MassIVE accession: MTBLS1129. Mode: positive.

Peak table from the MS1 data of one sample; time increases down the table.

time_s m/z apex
16 218.974 4.4e3
16 167.548 3.8e3
17 279.907 3.5e3
18 305.146 1.2e4
18 255.938 1.8e4
18 145.004 8.6e3
18 199.609 6.7e3
18 230.886 5.2e3
18 342.099 3.5e3
18 198.938 2.2e4
18 169.044 1.7e4
18 146.027 1.3e4
18 109.074 9.9e3
18 262.004 9.4e3
18 126.099 9.2e3
18 126.995 8.8e3
18 323.090 8.6e3
18 125.035 7.9e3
18 168.562 7.6e3
18 341.101 7.0e3
18 168.022 6.9e3
18 300.072 6.1e3
18 159.561 5.5e3
18 186.034 4.9e3
19 245.234 2.2e4
19 325.158 1.3e4
19 215.089 1.2e4
19 73.529 6.2e3
19 240.965 5.3e3
19 84.078 1.6e4
19 185.112 6.2e3
19 404.992 1.8e4
19 389.020 1.7e4
19 424.894 1.5e4
19 169.093 1.1e4
19 272.943 1.1e4
19 540.969 9.9e3
19 508.857 9.3e3
19 492.881 6.2e3
19 356.906 6.1e3
19 628.861 5.4e3
19 408.922 4.9e3
19 347.139 3.6e3
20 440.868 2.1e4
20 546.989 2.0e4
20 336.841 1.5e4
20 456.844 1.4e4
20 494.976 1.3e4
20 200.038 1.3e4
20 524.834 1.1e4
20 576.846 8.6e3
20 322.866 7.1e3
20 472.817 6.1e3
20 712.822 5.8e3
20 360.996 5.6e3
20 540.805 5.4e3
20 178.055 4.4e3
20 864.773 3.9e3
20 850.884 3.8e3
20 780.812 3.7e3
20 580.935 3.5e3
20 802.803 2.2e4
20 464.862 2.2e4
20 886.764 2.2e4
20 430.914 2.1e4
20 362.926 1.7e4
20 496.809 1.7e4
20 578.937 1.6e4
20 850.730 1.5e4
20 310.910 1.4e4
20 970.726 1.4e4
20 188.173 1.3e4
20 714.749 1.3e4
20 548.825 1.3e4
20 358.832 9.7e3
20 564.796 8.9e3
20 768.761 8.6e3
20 479.846 8.3e3
20 90.974 6.5e3
20 448.889 6.1e3
20 292.844 5.6e3
20 387.005 1.2e4
20 371.030 1.1e4
21 196.874 1.6e4
21 203.929 1.2e4
21 213.071 8.8e3
21 212.848 8.3e3
21 179.088 5.3e3
21 180.901 1.4e4
21 164.926 9.5e3
21 221.017 7.3e3
21 187.956 3.5e3
21 110.068 2.0e4
21 290.145 1.9e4
21 169.056 1.5e4
21 304.160 1.4e4
21 152.030 1.3e4
21 452.913 1.2e4
21 433.218 1.2e4
21 151.045 1.2e4
21 432.221 1.1e4
21 369.027 9.8e3
21 413.999 8.7e3
21 289.942 8.4e3
21 336.006 7.8e3
21 333.179 7.5e3
21 301.184 5.6e3
21 189.133 5.6e3
21 320.032 5.1e3
21 162.952 4.4e3
21 195.001 4.3e3
21 157.106 4.1e3
21 347.193 3.8e3
22 283.017 2.4e4
22 348.932 1.8e4
22 241.029 1.7e4
22 511.099 1.6e4
22 442.001 1.3e4
22 420.013 1.2e4
22 346.035 1.1e4
22 344.032 9.0e3
22 159.074 9.0e3
22 418.228 8.9e3
22 430.008 8.5e3
22 298.993 7.9e3
22 451.991 6.5e3
22 304.998 5.1e3
22 572.879 4.2e3
22 445.991 4.0e3
22 380.701 3.7e3
22 511.094 1.8e4
22 324.045 1.3e4
22 102.052 1.2e4
22 192.022 8.6e3
22 311.015 7.7e3
22 362.007 6.8e3
22 340.017 5.9e3
22 485.293 4.0e3
22 518.268 4.0e3
22 220.047 3.7e3
22 108.008 3.5e3
22 370.073 1.6e4
22 112.997 1.3e4
22 80.971 5.0e3
22 207.995 4.5e3
22 257.000 4.0e3
22 136.045 1.2e4
22 154.057 6.1e3
23 114.063 2.1e4
23 487.031 1.5e4
23 332.094 1.4e4
23 471.061 1.2e4
23 171.145 1.2e4
23 369.249 1.0e4
23 227.220 7.4e3
23 292.104 5.6e3
23 509.011 5.5e3
23 132.903 5.0e3
23 138.051 4.6e3
23 245.234 4.3e3
23 115.047 4.1e3
23 503.006 3.9e3
23 352.061 3.6e3
23 298.051 2.0e4
23 308.088 8.7e3
23 264.118 5.8e3
23 563.021 3.9e3
23 568.184 3.6e3
23 317.193 3.5e3
23 272.169 1.7e4
23 230.094 1.5e4
23 705.187 1.2e4
23 345.211 1.0e4
23 506.096 8.1e3
23 329.194 7.6e3
23 360.223 7.4e3
23 314.081 7.3e3
23 522.071 7.3e3
23 851.262 6.5e3
23 233.024 6.0e3
23 517.264 5.4e3
23 299.082 4.7e3
23 333.139 3.8e3
24 277.100 2.3e4
24 363.186 1.9e4
24 374.205 1.6e4
24 348.068 1.5e4
24 361.181 1.2e4
24 112.048 1.1e4
24 327.065 8.7e3
24 276.116 7.6e3
24 187.105 5.8e3
24 390.234 5.8e3
24 306.129 5.1e3
24 443.186 4.9e3
24 88.019 4.9e3
24 234.905 3.9e3
24 192.157 9.2e3
24 166.083 6.8e3
24 172.130 6.1e3
